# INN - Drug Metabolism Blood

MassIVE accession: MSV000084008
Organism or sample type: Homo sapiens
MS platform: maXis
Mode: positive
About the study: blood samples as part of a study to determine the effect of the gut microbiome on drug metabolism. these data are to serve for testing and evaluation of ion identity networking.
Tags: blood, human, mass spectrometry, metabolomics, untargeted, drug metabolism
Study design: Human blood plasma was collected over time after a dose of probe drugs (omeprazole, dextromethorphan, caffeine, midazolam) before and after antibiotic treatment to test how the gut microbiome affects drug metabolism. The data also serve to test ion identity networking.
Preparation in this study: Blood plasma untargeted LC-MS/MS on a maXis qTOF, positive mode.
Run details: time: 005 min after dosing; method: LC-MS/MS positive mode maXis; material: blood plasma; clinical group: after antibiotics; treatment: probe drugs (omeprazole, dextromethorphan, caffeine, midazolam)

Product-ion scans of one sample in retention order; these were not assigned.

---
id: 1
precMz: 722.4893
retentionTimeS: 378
mass: [495.272,551.321,552.329,603.440,607.389,608.396,663.456,664.460,685.435,686.437]
RelativeIntensity: [5.3,5.7,3.2,3.5,8.7,4.7,10.8,4.8,100.0,29.3]

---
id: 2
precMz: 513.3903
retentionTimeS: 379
mass: [82.070,168.150,208.885,286.987,296.277,318.791,345.109,381.813,387.330,465.980,475.439,511.277,511.329,513.391]
RelativeIntensity: [9.9,10.7,8.5,8.0,14.9,7.7,10.5,8.3,11.3,10.2,9.1,13.2,9.9,100.0]

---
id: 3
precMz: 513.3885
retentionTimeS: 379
mass: [80.934,137.135,239.233,256.260,266.102,299.252,339.295,452.327,459.486,478.325,480.158,510.500,511.308,513.391]
RelativeIntensity: [5.6,5.1,5.3,5.4,7.8,4.5,4.3,4.6,5.6,6.1,4.8,6.9,5.1,100.0]

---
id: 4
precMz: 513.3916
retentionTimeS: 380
mass: [80.948,99.113,101.075,180.872,181.165,200.094,251.919,283.265,323.302,369.806,439.234,454.338,457.372,513.394]
RelativeIntensity: [8.3,7.4,11.4,9.6,11.0,7.4,7.0,7.6,8.5,7.4,9.2,7.2,8.1,100.0]

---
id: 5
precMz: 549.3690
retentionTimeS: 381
mass: [80.946,212.817,252.150,284.803,294.230,298.350,465.985,489.462,513.390,514.400,517.468,546.368,547.434,547.467]
RelativeIntensity: [53.6,34.8,27.5,29.0,34.8,31.9,27.5,31.2,100.0,31.2,45.7,29.7,73.2,66.7]

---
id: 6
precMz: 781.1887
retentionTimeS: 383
mass: [124.089,184.073,297.086,355.072,356.068,371.098,372.099,373.100,430.090,431.084,505.107,617.471,777.253,781.187]
RelativeIntensity: [3.2,8.8,3.0,5.0,5.4,5.1,5.0,8.0,5.8,6.8,3.5,2.9,3.2,100.0]

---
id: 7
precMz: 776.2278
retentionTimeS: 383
mass: [207.031,223.066,281.053,297.078,341.020,355.065,356.071,357.065,359.029,371.098,373.105,429.090,445.123,447.112]
RelativeIntensity: [27.8,46.3,45.1,56.5,23.9,100.0,96.5,52.9,43.1,96.1,33.3,49.8,41.2,45.9]

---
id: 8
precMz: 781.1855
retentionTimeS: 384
mass: [116.103,167.057,184.074,355.067,371.107,372.104,373.101,430.089,446.115,447.128,505.101,600.542,723.486,781.188]
RelativeIntensity: [6.0,4.3,16.1,16.8,7.1,18.0,6.7,5.6,5.6,4.8,4.5,4.5,9.8,100.0]

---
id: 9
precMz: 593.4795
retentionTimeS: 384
mass: [177.126,179.143,263.239,284.810,310.308,317.201,327.337,340.252,427.803,457.961,539.419,591.401,591.493,593.479]
RelativeIntensity: [9.9,10.4,10.4,12.8,31.2,17.6,17.6,17.6,9.6,9.3,13.3,11.2,14.4,100.0]

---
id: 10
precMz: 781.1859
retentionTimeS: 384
mass: [170.067,184.076,213.121,355.075,357.072,358.064,371.095,372.112,373.099,400.727,431.094,446.135,664.483,781.188]
RelativeIntensity: [6.9,23.3,6.4,10.0,11.3,9.6,11.7,5.8,9.6,8.3,8.0,9.2,6.9,100.0]

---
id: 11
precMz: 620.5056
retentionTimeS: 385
mass: [321.235,339.252,341.214,343.221,413.973,477.984,483.380,509.300,540.009,558.015,579.430,617.488,618.427,618.481]
RelativeIntensity: [31.9,91.3,36.9,100.0,32.6,77.5,31.9,44.9,62.3,65.9,33.3,79.7,41.3,47.1]

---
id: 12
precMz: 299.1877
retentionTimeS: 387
mass: [80.949,107.086,143.973,151.150,253.185,254.907,282.272,299.184]
RelativeIntensity: [8.2,7.0,10.2,8.2,8.2,5.5,8.0,100.0]

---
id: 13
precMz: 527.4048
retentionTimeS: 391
mass: [188.909,190.904,209.920,266.019,311.931,321.892,325.018,337.168,342.773,343.771,359.173,472.057,524.515,527.402]
RelativeIntensity: [5.8,36.7,8.9,5.9,5.4,7.9,8.9,5.4,5.8,6.3,7.7,5.6,6.3,100.0]

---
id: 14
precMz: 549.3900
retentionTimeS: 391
mass: [214.175,216.924,239.197,281.295,284.817,329.323,399.948,487.043,505.471,514.389,546.316,546.414,547.377,547.473]
RelativeIntensity: [32.3,65.7,33.3,29.2,29.2,33.3,38.6,37.5,34.4,30.2,37.5,100.0,49.0,67.7]

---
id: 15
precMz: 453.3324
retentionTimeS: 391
mass: [153.024,168.816,187.037,188.040,189.043,205.055,265.152,284.805,317.908,323.109,366.139,406.211,436.421,453.334]
RelativeIntensity: [3.0,3.3,51.6,5.6,3.6,4.3,3.4,3.0,4.5,3.8,4.7,3.5,3.5,100.0]

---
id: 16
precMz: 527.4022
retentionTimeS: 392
mass: [101.070,190.902,222.975,226.218,226.947,244.951,387.300,421.966,489.467,493.182,510.399,524.611,525.851,527.405]
RelativeIntensity: [5.9,24.2,8.1,6.8,5.7,7.6,5.5,5.9,7.9,5.3,7.4,11.2,5.9,100.0]

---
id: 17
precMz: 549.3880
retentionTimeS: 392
mass: [86.007,90.977,253.122,290.961,296.226,299.345,323.252,325.136,333.049,381.210,396.966,546.466,547.466,549.389]
RelativeIntensity: [19.0,20.7,20.1,20.7,17.3,19.0,16.8,18.4,22.9,17.9,18.4,19.6,35.2,100.0]

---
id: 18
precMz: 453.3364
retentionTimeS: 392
mass: [90.977,106.950,158.964,187.039,187.079,188.040,205.046,210.974,273.076,285.821,318.786,380.817,413.288,453.333]
RelativeIntensity: [4.0,3.2,3.9,59.6,3.4,6.3,6.7,4.0,3.7,3.3,3.4,4.3,4.8,100.0]

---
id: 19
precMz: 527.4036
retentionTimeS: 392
mass: [138.127,155.012,162.021,190.902,209.086,220.942,263.907,281.251,301.180,495.369,524.603,524.854,525.419,527.404]
RelativeIntensity: [5.8,5.8,5.8,31.0,5.3,7.3,6.1,5.1,4.2,9.7,8.9,7.3,4.5,100.0]

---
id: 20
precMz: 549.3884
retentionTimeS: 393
mass: [190.129,190.903,243.204,277.204,298.347,325.839,464.277,489.464,507.778,514.217,530.380,546.469,547.464,549.386]
RelativeIntensity: [12.4,21.0,12.4,15.5,24.4,12.0,13.4,13.7,13.1,13.1,15.8,15.5,17.2,100.0]

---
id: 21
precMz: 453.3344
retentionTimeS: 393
mass: [90.976,187.038,188.041,190.909,217.048,226.955,238.108,269.096,270.314,285.812,287.850,307.040,451.298,453.333]
RelativeIntensity: [8.1,100.0,7.6,8.3,6.0,6.7,7.6,7.6,6.0,7.6,7.2,5.8,6.3,45.4]

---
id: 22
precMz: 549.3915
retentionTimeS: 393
mass: [90.977,107.082,185.128,204.182,252.189,276.193,298.353,337.877,381.296,469.440,473.352,512.363,525.008,547.464]
RelativeIntensity: [37.6,38.7,41.9,43.0,32.3,39.8,36.5,52.7,34.4,34.4,37.6,47.3,35.5,100.0]

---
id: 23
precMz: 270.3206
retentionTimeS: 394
mass: [187.240,188.950,214.162,252.216,254.250,270.320]
RelativeIntensity: [7.9,8.4,10.5,7.9,5.0,100.0]

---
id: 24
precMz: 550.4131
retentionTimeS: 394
mass: [95.085,145.101,159.121,164.031,212.158,232.121,283.036,296.260,331.249,356.736,367.864,369.036,458.348,547.440]
RelativeIntensity: [60.3,92.7,100.0,69.2,61.8,61.8,57.4,55.9,70.6,55.9,67.7,72.1,79.4,82.4]

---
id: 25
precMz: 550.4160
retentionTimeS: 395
mass: [147.086,159.117,185.134,191.145,198.146,199.151,207.130,223.149,249.179,458.362,516.397,517.485,547.432,550.416]
RelativeIntensity: [16.5,24.6,32.7,26.6,16.1,22.2,18.6,24.2,17.7,41.5,19.3,23.4,17.7,100.0]

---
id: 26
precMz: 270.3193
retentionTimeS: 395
mass: [115.965,171.006,267.267,270.317]
RelativeIntensity: [6.9,9.9,11.9,100.0]

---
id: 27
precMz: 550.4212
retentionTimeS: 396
mass: [119.087,157.105,159.117,161.129,173.133,223.151,237.163,239.188,263.179,336.244,458.351,517.461,547.386,550.420]
RelativeIntensity: [17.4,12.0,26.5,14.5,21.8,21.1,13.0,15.9,16.4,14.5,41.6,12.5,14.7,100.0]

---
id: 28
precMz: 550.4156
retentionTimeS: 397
mass: [144.095,147.120,149.126,159.114,174.141,186.139,197.136,298.351,323.009,338.837,458.355,459.381,547.475,550.416]
RelativeIntensity: [36.3,33.3,23.5,19.1,24.0,20.1,20.6,51.0,22.1,21.6,54.4,23.5,38.7,100.0]

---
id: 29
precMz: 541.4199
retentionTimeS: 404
mass: [90.975,191.998,241.019,253.877,282.315,362.765,370.865,497.270,503.487,530.244,538.542,538.577,538.624,541.417]
RelativeIntensity: [6.9,6.7,6.7,7.5,7.7,8.6,6.9,7.3,9.6,7.7,7.3,9.4,7.1,100.0]

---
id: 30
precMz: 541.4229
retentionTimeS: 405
mass: [80.944,153.026,190.902,195.211,227.026,243.935,247.925,254.998,282.277,284.295,284.810,381.929,447.719,541.424]
RelativeIntensity: [5.0,4.3,6.9,4.6,4.2,4.5,4.2,6.3,5.0,6.6,5.1,4.3,4.5,100.0]

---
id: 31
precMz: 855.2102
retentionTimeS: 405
mass: [107.970,187.994,190.903,204.159,268.814,298.054,343.013,355.072,357.080,373.104,429.086,430.096,697.864,855.207]
RelativeIntensity: [10.7,13.6,14.8,14.5,11.3,11.0,13.3,33.3,24.4,18.6,20.3,18.6,12.8,100.0]

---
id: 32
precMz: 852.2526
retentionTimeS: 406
mass: [167.055,223.068,281.048,286.014,299.069,341.020,355.069,356.073,359.028,371.099,372.117,430.095,445.112,849.633]
RelativeIntensity: [19.5,37.7,25.9,25.2,17.5,35.4,100.0,25.2,27.6,48.8,19.2,20.5,32.7,22.9]

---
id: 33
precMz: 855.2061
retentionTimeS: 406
mass: [223.069,267.996,297.086,299.062,355.071,356.074,357.066,371.098,372.100,373.104,445.123,446.127,447.110,855.211]
RelativeIntensity: [6.2,6.5,14.1,7.7,23.8,7.9,12.9,14.8,8.0,6.3,6.3,7.8,9.0,100.0]

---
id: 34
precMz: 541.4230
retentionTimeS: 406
mass: [132.984,135.007,162.907,184.890,206.075,226.955,240.928,278.961,294.968,312.046,417.169,436.762,539.266,541.420]
RelativeIntensity: [6.6,15.2,5.8,5.6,5.6,7.8,5.2,7.4,5.2,6.8,6.8,5.6,5.4,100.0]

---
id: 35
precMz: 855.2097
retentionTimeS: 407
mass: [148.957,207.029,267.993,356.069,357.083,371.102,372.105,429.089,430.094,448.116,516.949,774.248,839.984,855.200]
RelativeIntensity: [11.5,10.2,12.7,39.1,10.4,39.5,17.0,10.6,11.0,11.5,9.8,10.0,10.0,100.0]

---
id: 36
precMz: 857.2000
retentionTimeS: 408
mass: [80.950,135.005,198.858,226.877,265.107,373.130,399.248,565.459,651.281,673.497,729.074,771.031,855.203,857.212]
RelativeIntensity: [12.1,10.4,12.4,10.7,9.5,9.8,10.7,10.1,10.1,11.5,13.5,12.1,100.0,75.8]

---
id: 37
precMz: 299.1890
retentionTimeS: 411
mass: [80.947,98.070,122.062,175.039,197.096,236.017,253.181,273.129,299.187]
RelativeIntensity: [4.2,6.2,7.8,12.0,5.3,6.2,22.0,8.7,100.0]

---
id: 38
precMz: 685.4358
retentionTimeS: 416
mass: [180.872,222.865,225.107,244.946,258.890,277.894,323.156,325.922,346.787,346.954,454.140,513.076,551.328,685.438]
RelativeIntensity: [6.7,6.4,6.2,6.2,7.2,5.9,7.8,5.7,5.7,5.7,6.0,6.5,7.5,100.0]

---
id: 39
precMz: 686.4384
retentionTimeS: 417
mass: [136.047,180.874,209.117,317.009,317.213,326.834,351.185,359.855,392.062,561.491,647.560,649.479,660.985,686.443]
RelativeIntensity: [7.6,8.1,7.4,8.5,8.1,7.2,7.0,8.9,8.5,7.8,8.1,7.0,7.2,100.0]

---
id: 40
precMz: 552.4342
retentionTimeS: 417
mass: [142.941,210.138,216.925,233.076,279.213,404.322,550.238,550.627,552.430]
RelativeIntensity: [6.2,3.1,6.8,3.5,3.0,3.8,4.0,100.0,4.4]

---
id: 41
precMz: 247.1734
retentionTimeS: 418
mass: [124.088,148.086,163.965,165.114,188.996,189.115,206.139,230.894]
RelativeIntensity: [100.0,6.5,4.0,7.0,3.1,4.8,13.7,3.1]

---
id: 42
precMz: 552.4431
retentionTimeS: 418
mass: [142.940,185.122,201.160,211.147,237.182,281.902,307.997,336.245,385.142,403.313,460.380,512.269,549.430,550.634]
RelativeIntensity: [8.9,3.5,3.6,3.6,3.7,3.7,4.1,5.2,3.5,4.3,5.6,4.0,5.0,100.0]

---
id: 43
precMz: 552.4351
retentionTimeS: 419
mass: [142.937,158.967,185.136,227.136,265.139,286.103,298.346,305.207,324.894,404.303,483.835,489.819,510.995,550.632]
RelativeIntensity: [3.9,5.6,6.9,3.6,3.7,4.2,6.9,4.3,3.6,5.5,3.7,4.4,4.0,100.0]

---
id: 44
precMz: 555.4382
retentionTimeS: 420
mass: [80.946,142.936,143.083,158.964,192.095,216.920,229.767,337.247,460.380,552.430,552.639,553.423,553.464,555.436]
RelativeIntensity: [21.4,13.2,10.6,17.8,10.6,12.0,11.3,12.3,12.3,21.9,31.5,13.7,12.0,100.0]

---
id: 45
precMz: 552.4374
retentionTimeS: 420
mass: [173.131,355.134,422.777,460.371,550.628,552.433]
RelativeIntensity: [4.6,3.5,3.6,7.8,100.0,5.7]

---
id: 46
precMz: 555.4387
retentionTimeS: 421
mass: [142.941,158.107,195.097,203.069,231.180,299.245,312.251,461.374,504.556,552.454,552.652,553.349,553.440,555.437]
RelativeIntensity: [10.2,9.7,7.0,7.2,7.2,7.2,8.1,17.0,7.2,12.5,23.8,7.7,18.6,100.0]

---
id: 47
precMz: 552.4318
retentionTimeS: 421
mass: [96.093,142.937,197.137,216.925,266.857,324.274,328.076,373.305,404.300,460.374,461.370,550.575,550.635,552.434]
RelativeIntensity: [4.9,4.9,5.7,11.6,4.4,4.3,5.6,4.4,4.9,11.3,7.4,4.9,100.0,11.1]

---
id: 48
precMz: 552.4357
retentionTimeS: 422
mass: [132.993,150.927,157.103,171.122,202.990,213.165,218.925,254.216,279.217,315.218,342.777,460.363,550.629,552.441]
RelativeIntensity: [5.4,4.3,4.0,3.9,4.5,4.5,4.0,4.2,4.1,4.2,4.6,6.5,100.0,18.5]

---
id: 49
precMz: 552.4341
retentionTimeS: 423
mass: [121.106,137.137,142.941,145.101,157.104,218.926,235.143,237.160,281.222,460.380,461.382,511.293,550.634,552.434]
RelativeIntensity: [3.7,5.5,7.8,4.1,9.2,4.6,6.7,3.7,4.7,14.1,8.7,5.3,100.0,21.1]

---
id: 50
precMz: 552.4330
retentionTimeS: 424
mass: [107.086,119.081,123.122,142.938,203.175,209.158,216.921,267.216,321.250,460.374,461.384,514.421,550.629,552.436]
RelativeIntensity: [4.2,3.6,3.4,10.3,3.5,4.7,3.5,5.0,4.4,11.5,6.1,3.5,100.0,12.3]

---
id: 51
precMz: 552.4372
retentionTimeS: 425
mass: [134.105,135.115,142.939,143.095,147.115,158.109,179.091,226.956,281.237,361.265,460.365,532.474,550.625,552.431]
RelativeIntensity: [3.9,5.9,6.1,4.7,3.7,3.7,4.5,3.7,4.0,4.0,14.3,4.4,100.0,19.3]

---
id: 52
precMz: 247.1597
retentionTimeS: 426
mass: [80.946,124.087,125.089,144.985,165.113,189.114,206.140]
RelativeIntensity: [7.7,100.0,8.9,3.1,13.7,4.2,8.7]

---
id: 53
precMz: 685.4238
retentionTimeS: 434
mass: [133.978,142.050,163.905,216.926,218.915,281.000,337.102,341.809,451.014,516.087,621.315,647.451,683.454,683.509]
RelativeIntensity: [41.4,33.3,31.3,100.0,32.3,34.3,33.3,32.3,39.4,40.4,36.4,34.3,54.6,54.6]

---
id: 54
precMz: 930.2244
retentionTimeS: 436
mass: [216.925,270.278,299.078,306.815,314.961,371.114,372.100,373.111,404.791,570.659,647.555,714.637,868.767,930.223]
RelativeIntensity: [43.2,18.4,21.4,19.9,22.3,18.4,22.3,28.7,18.9,19.4,21.9,18.9,23.3,100.0]

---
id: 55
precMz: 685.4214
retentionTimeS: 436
mass: [175.032,196.876,226.030,228.133,268.850,286.118,343.908,435.843,441.869,446.976,517.846,564.116,619.795,683.541]
RelativeIntensity: [96.2,67.3,71.1,75.0,71.1,84.6,61.5,69.2,63.5,65.4,75.0,63.5,88.4,100.0]

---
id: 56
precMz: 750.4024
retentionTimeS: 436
mass: [140.071,142.937,216.925,342.775,352.895,452.733,607.575,622.425,709.375,710.388,711.384,712.389,713.385,746.500]
RelativeIntensity: [7.7,8.4,12.2,9.1,11.5,8.9,8.7,10.3,100.0,54.3,31.6,22.3,9.4,10.5]

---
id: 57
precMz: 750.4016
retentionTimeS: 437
mass: [185.092,255.114,344.863,377.189,387.209,490.174,516.669,663.009,694.427,709.388,710.374,711.381,712.379,721.870]
RelativeIntensity: [8.4,8.6,8.4,8.9,8.6,10.3,8.6,11.5,9.3,100.0,61.0,48.8,33.4,11.2]

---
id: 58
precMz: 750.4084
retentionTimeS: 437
mass: [80.947,158.959,175.039,282.805,340.895,414.973,464.972,695.339,709.381,710.381,711.377,712.380,713.397,748.475]
RelativeIntensity: [5.5,5.7,5.6,5.0,5.3,5.0,5.5,5.2,100.0,23.5,47.0,25.1,8.4,6.8]

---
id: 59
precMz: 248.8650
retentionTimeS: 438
mass: [80.947,82.945,124.086,125.089,126.095,143.012,146.950,165.113,165.957,206.143,206.989,207.145,247.169]
RelativeIntensity: [5.3,11.8,100.0,22.6,4.0,5.6,4.5,7.1,6.5,4.0,4.6,5.6,15.4]

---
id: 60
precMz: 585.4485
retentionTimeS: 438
mass: [82.942,90.981,138.912,164.921,197.089,198.862,315.190,382.718,390.950,415.150,420.869,447.027,583.269,585.451]
RelativeIntensity: [8.7,13.7,15.8,9.6,13.9,12.3,9.6,7.6,9.8,8.2,9.3,9.8,10.7,100.0]

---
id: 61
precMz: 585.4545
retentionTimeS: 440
mass: [80.949,90.976,175.033,186.129,218.923,228.878,231.967,248.865,275.088,352.905,369.999,520.439,583.107,585.450]
RelativeIntensity: [44.5,14.4,14.4,14.0,15.7,14.4,15.3,29.7,19.1,14.4,14.8,14.4,16.5,100.0]

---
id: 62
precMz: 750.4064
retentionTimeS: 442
mass: [147.005,203.067,257.033,333.069,342.781,459.683,487.185,693.350,694.366,696.354,709.376,710.383,711.381,712.387]
RelativeIntensity: [7.7,6.2,5.9,7.7,7.5,7.8,7.7,38.0,6.3,12.1,100.0,61.4,59.3,22.3]

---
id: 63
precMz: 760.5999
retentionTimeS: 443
mass: [171.960,174.997,184.075,185.080,216.920,225.111,246.995,255.985,322.970,364.854,370.947,498.726,647.579,719.401]
RelativeIntensity: [13.0,7.6,100.0,18.4,10.8,7.8,10.8,7.4,9.4,8.5,7.8,7.6,8.3,11.2]

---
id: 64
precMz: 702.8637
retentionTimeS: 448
mass: [80.948,132.987,189.128,200.953,226.951,294.935,329.011,362.928,404.921,430.920,432.904,455.965,498.902,566.896]
RelativeIntensity: [22.0,10.9,10.2,13.7,100.0,21.1,11.2,41.0,14.6,60.0,14.0,10.9,24.5,11.8]
